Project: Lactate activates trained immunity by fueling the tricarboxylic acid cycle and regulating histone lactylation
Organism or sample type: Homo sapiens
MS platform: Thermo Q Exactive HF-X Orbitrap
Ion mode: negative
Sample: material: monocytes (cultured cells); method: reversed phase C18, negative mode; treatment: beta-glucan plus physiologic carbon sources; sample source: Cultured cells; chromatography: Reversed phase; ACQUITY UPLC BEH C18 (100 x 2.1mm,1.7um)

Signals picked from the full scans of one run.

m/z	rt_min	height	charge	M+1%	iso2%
822.105	3.74	1.1e4	1	37	-
343.995	3.74	1.0e4	-	-	-
122.025	3.75	7.6e4	-	-	-
437.087	3.75	1.7e4	-	-	-
239.871	3.76	4.7e4	-	-	-
135.031	3.76	1.2e4	-	-	-
270.975	3.76	9.7e3	-	-	-
112.052	3.77	1.8e5	-	-	-
124.007	3.77	1.6e5	-	-	-
146.939	3.77	1.2e5	-	-	-
130.087	3.77	8.8e4	-	-	-
88.040	3.77	5.6e4	-	-	-
306.029	3.77	3.5e4	1	11	-
102.949	3.77	3.1e4	-	-	-
140.986	3.77	2.2e4	-	-	-
203.002	3.77	1.5e4	-	-	-
206.082	3.78	5.8e4	1	16	-
215.112	3.78	1.1e4	-	-	-
216.033	3.79	3.0e4	1	11	-
112.986	3.79	2.1e5	-	-	-
134.047	3.79	3.8e4	-	-	-
225.022	3.80	1.4e4	-	-	-
239.997	3.80	9.5e3	-	-	-
202.108	3.81	7.7e4	-	-	-
187.117	3.82	1.3e4	-	-	-
151.026	3.83	4.1e4	-	-	-
184.098	3.83	3.4e4	1	12	-
124.007	3.84	1.3e5	-	-	-
320.886	3.84	1.6e4	-	-	-
102.949	3.86	3.3e4	-	-	-
202.108	3.86	1.8e5	1	9	-
145.051	3.86	1.2e4	-	-	-
122.025	3.87	7.4e4	-	-	-
135.031	3.88	1.4e4	-	-	-
146.961	3.89	5.2e4	-	-	-
260.059	3.89	2.4e4	1	14	-
94.981	3.90	5.0e4	-	-	-
146.961	3.91	5.0e4	-	-	-
317.081	3.91	1.2e4	-	-	-
295.039	3.92	7.7e4	1	14	-
201.113	3.92	2.4e4	-	-	-
122.025	3.93	7.0e4	-	-	-
105.019	3.93	1.5e4	-	-	-
99.009	3.94	1.0e4	-	-	-
190.991	3.95	1.0e4	-	-	-
112.052	3.96	1.7e5	-	-	-
230.882	3.96	1.5e4	-	-	-
242.013	3.96	1.5e4	-	-	-
145.051	3.96	1.5e4	-	-	-
122.025	3.98	7.5e4	-	-	-
262.039	4.00	3.3e4	1	11	-
102.949	4.00	3.0e4	-	-	-
455.097	4.00	1.6e5	1	19	2
140.986	4.00	2.0e4	-	-	-
313.099	4.00	1.3e4	-	-	-
523.084	4.00	1.2e4	-	-	-
340.118	4.00	9.3e3	-	-	-
277.122	4.01	1.7e4	-	-	-
174.956	4.02	2.5e5	-	-	-
112.052	4.03	1.6e5	-	-	-
121.030	4.04	2.3e5	1	8	-
213.964	4.04	1.4e5	1	9	8
294.055	4.05	1.5e4	-	-	-
112.986	4.05	2.4e5	-	-	-
230.868	4.05	2.2e5	1	2	10
158.979	4.05	4.8e4	-	-	-
102.949	4.05	3.0e4	-	-	-
145.051	4.05	1.2e4	-	-	-
273.055	4.07	1.0e4	-	-	-
215.528	4.08	1.2e4	-	-	-
145.087	4.08	7.4e4	1	7	-
218.082	4.08	2.4e4	1	17	-
145.051	4.09	1.2e4	-	-	-
124.007	4.10	1.3e5	1	3	-
182.046	4.10	8.9e4	1	8	-
309.112	4.11	2.6e4	1	12	-
112.052	4.12	1.6e5	-	-	-
145.051	4.12	1.1e4	-	-	-
198.041	4.14	9.9e3	-	-	-
236.093	4.15	1.2e5	1	12	-
271.984	4.15	1.1e4	-	-	-
304.914	4.15	1.0e4	-	-	-
107.050	4.15	1.0e4	-	-	-
122.025	4.15	7.1e4	-	-	-
244.065	4.15	1.1e4	-	-	-
102.949	4.16	3.2e4	-	-	-
327.135	4.17	1.1e4	-	-	-
240.871	4.18	7.9e4	-	-	-
243.171	4.19	1.5e4	-	-	-
263.140	4.20	1.3e4	-	-	-
112.052	4.22	1.5e5	-	-	-
102.949	4.23	3.0e4	-	-	-
253.017	4.23	2.1e4	-	-	-
243.044	4.23	1.7e4	-	-	-
145.051	4.23	1.4e4	-	-	-
212.979	4.24	4.1e4	-	-	-
112.052	4.25	1.8e5	-	-	-
124.007	4.25	1.2e5	-	-	-
130.087	4.25	8.4e4	-	-	-
75.009	4.26	7.1e4	-	-	-
212.979	4.27	1.7e5	1	4	-
135.031	4.27	1.3e4	-	-	-
226.108	4.29	5.6e4	-	-	-
146.961	4.29	5.2e4	-	-	-
229.127	4.29	2.4e4	1	12	-
296.060	4.30	1.1e4	-	-	-
172.958	4.31	8.0e4	-	-	-
122.025	4.32	7.7e4	-	-	-
461.207	4.32	9.5e3	1	20	-
190.928	4.32	1.0e5	1	4	-
158.979	4.32	4.8e4	-	-	-
243.044	4.32	1.9e4	-	-	-
164.836	4.34	2.7e4	-	-	-
145.051	4.34	1.5e4	-	-	-
134.047	4.35	1.4e5	1	5	-
332.059	4.35	1.2e5	1	10	34
172.958	4.35	7.3e4	-	-	-
296.082	4.35	4.8e4	1	14	-
837.387	4.35	9.5e3	-	-	-
359.078	4.35	1.4e4	-	-	-
175.098	4.36	1.5e4	-	-	-
105.019	4.36	1.5e4	-	-	-
172.958	4.38	7.2e4	-	-	-
222.080	4.38	2.0e4	-	-	-
95.025	4.38	9.8e3	-	-	-
94.981	4.40	4.0e4	-	-	-
167.056	4.40	1.8e4	-	-	-
303.138	4.40	1.5e4	-	-	-
75.009	4.42	6.5e4	-	-	-
374.175	4.42	4.5e4	1	19	-
135.031	4.42	9.5e3	-	-	-
112.052	4.44	1.9e5	-	-	-
75.009	4.44	7.5e4	-	-	-
346.944	4.44	5.1e4	1	10	51
344.947	4.44	4.1e4	1	14	-
96.970	4.44	3.5e4	-	-	-
138.988	4.44	3.0e4	-	-	-
358.970	4.44	1.5e4	-	-	-
373.963	4.44	1.3e4	-	-	-
354.976	4.44	5.7e4	1	11	84
371.966	4.44	1.3e4	-	-	-
243.171	4.45	2.2e4	1	18	-
257.060	4.46	1.7e4	-	-	-
220.853	4.46	1.6e4	-	-	-
88.040	4.46	5.0e4	-	-	-
232.065	4.46	1.2e4	-	-	-
135.031	4.46	9.9e3	-	-	-
303.138	4.47	4.2e4	1	15	-
102.949	4.48	3.1e4	-	-	-
202.054	4.49	4.4e4	1	6	-
236.096	4.49	1.7e4	-	-	-
145.051	4.51	1.4e4	-	-	-
105.019	4.53	1.3e4	-	-	-
121.944	4.53	1.0e4	-	-	-
112.052	4.54	1.9e5	-	-	-
75.009	4.54	7.5e4	-	-	-
140.986	4.54	1.6e4	-	-	-
135.045	4.55	7.0e4	1	8	-
172.007	4.56	1.5e4	-	-	-
213.077	4.56	1.3e4	-	-	-
128.018	4.56	2.2e4	-	-	-
96.960	4.57	2.6e4	-	-	-
323.076	4.57	1.3e4	-	-	-
411.108	4.58	2.4e5	1	18	27
421.136	4.58	2.1e5	1	17	2
255.089	4.58	2.0e5	1	12	-
375.131	4.58	1.6e5	1	11	-
160.842	4.58	1.4e5	1	3	96
438.126	4.58	1.0e5	1	17	-
187.861	4.58	5.1e4	-	-	-
164.836	4.58	4.1e4	-	-	-
127.015	4.58	3.3e4	-	-	-
189.858	4.58	3.3e4	-	-	-
377.147	4.58	2.3e4	1	22	-
376.139	4.58	2.2e4	-	-	-
141.868	4.58	1.4e4	-	-	-
475.055	4.58	1.2e4	-	-	-
511.105	4.59	9.5e3	-	-	-
243.171	4.64	1.4e4	-	-	-
174.956	4.65	2.5e5	-	-	-
260.092	4.65	5.3e4	1	16	-
145.051	4.65	1.5e4	-	-	-
135.031	4.65	1.3e4	-	-	-
667.325	4.65	1.1e4	2	84	-
112.052	4.66	1.7e5	-	-	-
225.007	4.66	1.2e4	-	-	-
118.966	4.66	1.1e4	-	-	-
102.949	4.67	2.8e4	-	-	-
105.019	4.68	1.3e4	-	-	-
189.113	4.69	1.4e4	-	-	-
222.850	4.69	1.0e4	-	-	-
112.052	4.70	1.9e5	-	-	-
88.040	4.70	4.9e4	-	-	-
102.949	4.71	2.5e4	-	-	-
112.052	4.72	2.1e5	-	-	-
172.958	4.72	7.0e4	-	-	-
146.966	4.73	5.7e4	-	-	-
145.051	4.73	1.6e4	-	-	-
158.979	4.74	4.9e4	-	-	-
102.949	4.74	2.3e4	-	-	-
